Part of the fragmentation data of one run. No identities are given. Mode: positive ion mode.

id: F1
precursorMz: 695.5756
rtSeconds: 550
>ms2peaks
- 309.2396=84
- 327.2465=144
- 369.3517=399
- 580.5361=999
- 640.6160=158
- 677.6305=74

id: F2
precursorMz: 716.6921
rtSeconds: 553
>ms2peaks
- 59.0626=421
- 716.6878=999

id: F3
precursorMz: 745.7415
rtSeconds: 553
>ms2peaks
- 88.1124=834
- 184.0725=36
- 745.7333=999

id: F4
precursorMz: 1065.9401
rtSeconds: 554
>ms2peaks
- 149.0226=141
- 279.1582=68
- 360.3514=46
- 391.2840=999
- 640.6263=727
- 675.6645=276
- 1065.9316=249

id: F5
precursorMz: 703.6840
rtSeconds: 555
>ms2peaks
- 184.0730=581
- 316.2017=28
- 317.2026=33
- 334.2103=51
- 335.2113=45
- 369.3346=24
- 369.3540=74
- 685.5605=24
- 686.5549=41
- 703.6914=999

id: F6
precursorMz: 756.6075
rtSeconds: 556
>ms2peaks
- 184.0740=18
- 337.2423=151
- 355.2530=35
- 427.8258=14
- 636.5400=24
- 696.5859=306
- 714.5980=17
- 756.6066=999

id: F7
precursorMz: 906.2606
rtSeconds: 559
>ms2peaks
- 207.0333=10
- 221.0849=36
- 266.9987=9
- 281.0521=44
- 295.1044=15
- 341.0187=52
- 355.0712=144
- 415.0378=15
- 429.0895=206
- 503.1102=20
- 889.2326=14
- 906.2584=999

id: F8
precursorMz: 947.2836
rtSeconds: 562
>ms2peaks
- 59.0621=42
- 601.4902=9
- 881.7268=28
- 947.2781=999

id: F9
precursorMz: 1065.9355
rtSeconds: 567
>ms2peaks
- 149.0235=154
- 167.0350=53
- 261.1469=43
- 279.1577=73
- 391.2825=999
- 640.6284=723
- 658.6121=47
- 675.6580=239
- 1065.9290=368

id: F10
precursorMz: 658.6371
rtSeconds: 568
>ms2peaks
- 147.1189=48
- 161.1345=54
- 176.1582=73
- 272.2242=46
- 360.3527=86
- 369.3513=882
- 370.3533=600
- 371.3590=504
- 640.6252=999
- 641.5826=221
- 658.6429=569

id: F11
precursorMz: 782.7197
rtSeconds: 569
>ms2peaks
- 88.1127=308
- 184.0730=379
- 264.2732=19
- 523.4694=59
- 551.5047=132
- 577.5207=19
- 599.4947=30
- 723.4910=16
- 747.6154=16
- 782.7139=999

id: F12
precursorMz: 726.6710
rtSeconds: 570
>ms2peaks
- 59.0626=7
- 88.1123=113
- 335.1196=13
- 337.2763=8
- 439.3804=39
- 452.3819=11
- 453.3633=18
- 453.3927=74
- 467.4116=145
- 470.3575=7
- 481.4239=173
- 495.4302=8
- 509.4493=167
- 523.4474=16
- 523.4762=17
- 537.4586=11
- 537.4841=62
- 708.7098=18
- 709.6242=12
- 726.6605=999

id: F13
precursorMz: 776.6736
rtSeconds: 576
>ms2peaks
- 88.1130=28
- 184.0729=33
- 263.2410=17
- 264.2704=37
- 477.3986=38
- 479.4118=94
- 481.4159=18
- 501.3905=17
- 502.3985=19
- 502.5041=52
- 503.4160=76
- 505.4104=16
- 507.4282=15
- 517.4324=26
- 519.4293=21
- 547.4761=29
- 559.4697=21
- 575.5027=225
- 589.5120=19
- 716.4479=36
- 758.7379=179
- 776.6662=999

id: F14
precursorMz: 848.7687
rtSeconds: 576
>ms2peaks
- 88.1143=17
- 102.1283=255
- 184.0750=106
- 549.4784=15
- 561.4896=20
- 575.4982=143
- 589.5160=26
- 603.5125=16
- 603.5400=30
- 665.5806=22
- 723.3625=23
- 760.5661=38
- 760.5878=35
- 761.5529=52
- 761.5820=201
- 761.6345=17
- 785.7356=24
- 786.5844=18
- 790.6347=36
- 830.7222=24
- 831.6865=46
- 848.7595=999

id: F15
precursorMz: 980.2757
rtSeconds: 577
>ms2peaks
- 147.0642=6
- 207.0312=8
- 221.0843=33
- 281.0510=73
- 291.2312=13
- 295.1038=15
- 299.0592=8
- 341.0177=32
- 355.0695=81
- 369.1210=10
- 415.0370=20
- 429.0887=129
- 503.1079=97
- 655.5053=14
- 963.2527=16
- 963.7231=136
- 980.2753=999

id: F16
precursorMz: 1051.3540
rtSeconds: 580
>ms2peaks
- 88.1137=282
- 821.6805=33
- 822.6721=33
- 938.5858=35
- 1051.3547=999

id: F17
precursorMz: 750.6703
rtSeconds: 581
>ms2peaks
- 88.1122=238
- 163.0736=35
- 191.1082=11
- 203.1755=12
- 337.2681=15
- 360.1674=12
- 361.2852=12
- 369.3528=24
- 370.3490=16
- 451.3691=17
- 477.3923=42
- 481.4322=13
- 549.4797=72
- 575.4744=10
- 715.6571=68
- 715.6911=27
- 715.7666=11
- 732.6508=17
- 733.5909=28
- 750.6694=999

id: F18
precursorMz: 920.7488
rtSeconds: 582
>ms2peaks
- 491.3803=24
- 575.4763=19
- 575.5080=41
- 577.5206=18
- 599.4977=21
- 601.5184=149
- 603.5328=323
- 604.5345=25
- 605.5486=132
- 619.5272=27
- 620.5359=25
- 621.5325=35
- 647.5369=16
- 764.6572=17
- 775.6658=20
- 838.6717=17
- 860.6098=19
- 867.7762=16
- 885.7854=228
- 903.7703=21
- 903.8003=38
- 920.7561=999

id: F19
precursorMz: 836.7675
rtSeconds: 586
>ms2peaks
- 88.1126=298
- 184.0717=19
- 549.4868=85
- 575.5024=16
- 577.5189=302
- 777.5935=13
- 836.7605=999

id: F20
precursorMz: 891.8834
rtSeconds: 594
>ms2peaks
- 88.1120=532
- 89.1174=173
- 546.4545=122
- 576.4978=241
- 577.5140=375
- 578.5197=999
- 579.5258=795
- 580.5269=639
- 590.4715=106
- 591.4772=120
- 592.5013=411
- 599.4991=135
- 602.5226=157
- 603.5226=305
- 604.5292=304
- 617.4907=108
- 617.5172=238
- 618.5143=242
- 790.6038=205
- 804.6849=385
- 874.7474=852
- 891.8806=643

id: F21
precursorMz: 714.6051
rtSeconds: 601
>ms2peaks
- 161.1313=55
- 367.3353=240
- 369.3504=999
- 385.3442=128
- 714.6001=504

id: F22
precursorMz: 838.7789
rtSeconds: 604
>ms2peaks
- 88.1132=244
- 184.0738=24
- 551.4991=96
- 565.4758=18
- 579.5206=13
- 579.5410=14
- 761.5130=12
- 773.5322=16
- 838.7699=999

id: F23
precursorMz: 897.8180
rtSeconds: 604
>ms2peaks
- 261.2219=53
- 263.2367=41
- 337.2747=42
- 575.5006=50
- 576.5046=87
- 597.4864=292
- 598.4894=540
- 599.5007=646
- 600.5030=999
- 601.5174=312
- 602.5193=607
- 624.5044=67
- 626.5194=46
- 862.7314=104
- 880.7412=826

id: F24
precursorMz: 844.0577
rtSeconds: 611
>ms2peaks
- 184.0726=426
- 243.2152=87
- 261.2313=91
- 523.4803=171
- 545.4662=218
- 547.4554=172
- 547.4778=510
- 549.4837=999
- 551.4985=220
- 563.4916=393
- 571.4395=89
- 571.4756=716
- 573.4689=90
- 573.4926=515
- 575.4929=481
- 577.5173=360
- 591.4908=91
- 599.5101=275
- 601.5042=275
- 809.6959=160
- 826.6948=807
- 827.6985=592

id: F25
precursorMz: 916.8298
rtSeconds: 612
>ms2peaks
- 88.1133=310
- 573.4809=18
- 575.4954=26
- 599.4932=24
- 601.5138=36
- 603.5339=65
- 605.5488=155
- 899.7613=37
- 916.8221=999

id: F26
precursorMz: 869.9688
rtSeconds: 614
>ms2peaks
- 184.0719=426
- 233.1794=121
- 265.2417=129
- 267.2675=146
- 269.2158=97
- 524.4702=181
- 548.4717=232
- 549.4597=232
- 549.4885=315
- 573.4854=751
- 575.4833=214
- 575.5056=634
- 597.4833=839
- 599.5107=436
- 603.5266=97
- 624.5410=198
- 768.5779=466
- 782.5046=111
- 782.5583=960
- 782.5924=375
- 835.6909=171
- 853.7221=999

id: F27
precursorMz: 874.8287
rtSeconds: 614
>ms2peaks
- 263.2346=42
- 573.4859=91
- 574.4894=291
- 575.4967=578
- 576.5037=906
- 577.5069=999
- 578.5201=222
- 579.5231=240
- 599.5021=189
- 600.5042=678
- 601.5078=837
- 602.5206=153
- 603.5237=201
- 839.7390=84
- 857.7454=653

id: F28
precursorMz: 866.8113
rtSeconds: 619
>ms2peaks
- 88.1121=337
- 524.4853=20
- 551.4915=73
- 561.4955=43
- 563.5013=52
- 575.5054=21
- 577.5150=19
- 579.5348=19
- 587.4954=46
- 593.5198=16
- 601.5170=38
- 866.8069=999

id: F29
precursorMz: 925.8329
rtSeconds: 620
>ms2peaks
- 203.1788=47
- 287.2374=65
- 313.2537=137
- 314.2567=70
- 339.2894=116
- 340.2924=64
- 575.5033=133
- 576.5047=214
- 577.5173=326
- 578.5212=519
- 601.5177=118
- 602.5227=215
- 603.5346=447
- 604.5375=841
- 625.5173=464
- 626.5216=946
- 627.5336=151
- 628.5370=301
- 651.5343=279
- 652.5371=719
- 890.7646=78
- 908.7760=999

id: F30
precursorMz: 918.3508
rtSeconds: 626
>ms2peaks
- 612.8830=173
- 613.8868=999
- 614.8946=176
- 918.3441=799

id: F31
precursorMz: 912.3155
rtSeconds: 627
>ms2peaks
- 264.2681=14
- 339.2863=14
- 577.5102=29
- 591.5375=59
- 599.5054=57
- 601.5130=98
- 603.5273=96
- 607.8522=228
- 608.8583=294
- 609.8654=238
- 610.8689=160
- 611.5073=15
- 611.8775=114
- 612.8798=60
- 613.5081=18
- 613.8942=43
- 614.6287=14
- 615.5341=18
- 627.5338=58
- 894.8577=80
- 895.7741=16
- 912.3149=999

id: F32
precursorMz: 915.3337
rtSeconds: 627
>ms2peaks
- 609.8683=39
- 610.8727=411
- 611.8795=431
- 612.8867=261
- 613.8879=94
- 915.3314=999

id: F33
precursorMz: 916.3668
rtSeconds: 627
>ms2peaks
- 610.8699=90
- 611.8785=999
- 612.8846=871
- 613.8904=346

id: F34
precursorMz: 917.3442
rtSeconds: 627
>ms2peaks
- 611.8781=91
- 612.8845=867
- 613.8919=537
- 614.8933=51
- 917.3436=999

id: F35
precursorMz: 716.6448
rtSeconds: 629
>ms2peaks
- 369.3513=500
- 370.3545=999
- 371.3578=618

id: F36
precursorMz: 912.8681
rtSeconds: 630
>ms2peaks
- 264.2668=202
- 565.5209=82
- 589.5183=141
- 591.5326=606
- 599.5015=146
- 603.5354=58
- 607.8568=60
- 608.8622=211
- 609.8665=194
- 610.8725=158
- 611.8738=99
- 613.5182=248
- 614.6207=162
- 615.5333=252
- 625.5142=217
- 627.5298=79
- 630.6177=125
- 632.6329=377
- 639.5336=85
- 830.7363=60
- 894.8616=999
- 895.7753=304

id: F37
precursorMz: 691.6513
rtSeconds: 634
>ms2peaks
- 369.3512=786
- 370.3548=999

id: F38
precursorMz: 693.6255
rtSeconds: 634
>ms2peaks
- 369.3510=226
- 370.3546=909
- 371.3572=999
- 372.3618=408
- 693.6275=459

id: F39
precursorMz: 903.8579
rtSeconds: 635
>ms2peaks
- 578.5218=42
- 601.5180=106
- 602.5214=214
- 603.5314=739
- 604.5342=999
- 605.5492=109
- 606.5508=205
- 630.5524=79
- 886.7917=140

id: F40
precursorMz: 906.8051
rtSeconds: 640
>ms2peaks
- 577.5075=86
- 601.5222=112
- 602.5226=80
- 603.5276=413
- 604.5309=480
- 605.5380=983
- 606.5439=999
- 607.5513=672
- 608.5546=235
- 609.5629=163
- 629.5298=41
- 632.5367=44
- 632.5715=42
- 633.5587=91
- 889.7635=43
- 889.8134=164

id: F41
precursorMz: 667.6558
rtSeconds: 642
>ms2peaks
- 369.3503=722
- 370.3537=999

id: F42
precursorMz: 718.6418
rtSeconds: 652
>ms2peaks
- 184.0734=64
- 369.3513=999
- 397.3805=347
- 701.5081=62
- 718.6434=353

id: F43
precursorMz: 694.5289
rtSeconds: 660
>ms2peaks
- 369.3505=999
- 370.3539=54
- 397.3830=351
- 579.5337=753

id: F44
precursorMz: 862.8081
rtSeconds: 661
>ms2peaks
- 561.5207=58
- 563.5370=804
- 565.5511=290
- 577.5116=128
- 589.5533=949
- 591.5678=58
- 603.5370=59
- 761.5687=40
- 845.7953=195
- 862.8094=999

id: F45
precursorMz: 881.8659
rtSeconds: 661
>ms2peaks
- 552.5037=49
- 579.5317=500
- 580.5352=999
- 607.5629=265
- 608.5663=588

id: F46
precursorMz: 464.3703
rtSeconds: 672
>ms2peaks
- 74.0979=930
- 88.1132=302
- 102.1280=117
- 149.0246=297
- 165.0388=45
- 171.1380=178
- 207.0341=75
- 341.0124=193
- 343.0189=43
- 391.2721=69
- 431.0811=48
- 447.3370=270
- 464.3712=999

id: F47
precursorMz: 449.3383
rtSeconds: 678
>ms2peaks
- 59.0619=693
- 102.1258=28
- 449.3407=999

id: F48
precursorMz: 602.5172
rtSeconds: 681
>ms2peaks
- 88.1126=709
- 212.1168=141
- 602.5129=999

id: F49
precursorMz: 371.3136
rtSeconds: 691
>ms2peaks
- 59.0646=999
- 67.0532=250
- 85.0947=282
- 88.1068=215
- 88.1139=502
- 102.1251=232
- 108.0943=79
- 109.1010=319
- 111.0436=644
- 129.0561=695
- 135.1099=266
- 137.1166=90
- 147.1185=742
- 162.1413=97
- 176.1481=203
- 229.1898=231
- 245.2189=359
- 247.2382=240
- 250.9939=242
- 268.2631=877
- 288.2791=260
- 311.0339=135

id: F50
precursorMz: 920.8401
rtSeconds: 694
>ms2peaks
- 367.3356=41
- 369.3547=116
- 605.5545=41
- 621.5856=40
- 623.5737=999
- 647.5571=45
- 647.5797=130
- 920.8442=919

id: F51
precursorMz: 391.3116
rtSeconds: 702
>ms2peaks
- 149.0233=999
- 167.0336=126
- 279.1590=66

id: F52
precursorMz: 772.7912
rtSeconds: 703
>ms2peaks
- 184.0726=142
- 279.2299=46
- 298.2729=37
- 475.5222=475
- 492.5455=70
- 571.6119=49
- 643.6301=37
- 755.7609=807
- 772.7888=999

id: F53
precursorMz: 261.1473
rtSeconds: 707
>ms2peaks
- 71.9536=46
- 88.1146=99
- 98.9760=999
- 99.9784=410
- 140.0011=303
- 141.0054=337
- 142.0349=155
- 158.0080=57
- 158.9945=285
- 159.0332=175
- 159.9977=236
- 160.0353=221
- 177.0089=72
- 177.0418=64
- 178.0104=97
- 200.0242=128
- 201.0248=98
- 201.0596=218
- 219.0509=71
- 220.0285=54
- 242.9741=160
- 244.1918=94

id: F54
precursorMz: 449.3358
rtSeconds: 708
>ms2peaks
- 59.0624=999
- 449.3404=906

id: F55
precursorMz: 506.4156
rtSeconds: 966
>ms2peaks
- 88.1124=335
- 102.1269=76
- 116.1433=999
- 506.4194=436

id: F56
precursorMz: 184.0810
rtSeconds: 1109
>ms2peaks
- 82.9986=999
- 101.0080=876
- 111.0042=101
- 119.0193=123
- 124.0240=787
- 125.1073=61
- 142.0359=103
- 143.0180=182
- 143.0547=531
- 161.0652=143
- 184.0795=153

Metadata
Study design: Lipidomics of retinal exudates in Coats disease, comparing subretinal fluid and cyst/blood-derived material with plasma from patients and a control. Pooled plasma, lipid standards and experiment pools serve as quality and reference samples.
Run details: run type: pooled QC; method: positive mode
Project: Metabolomics Workbench ST000669 - GNPS - Characterization of Retinal Exudates in Coats Disease - lipid profile
Tags: Metabolomics Workbench, ST000669, MS analysis
Repository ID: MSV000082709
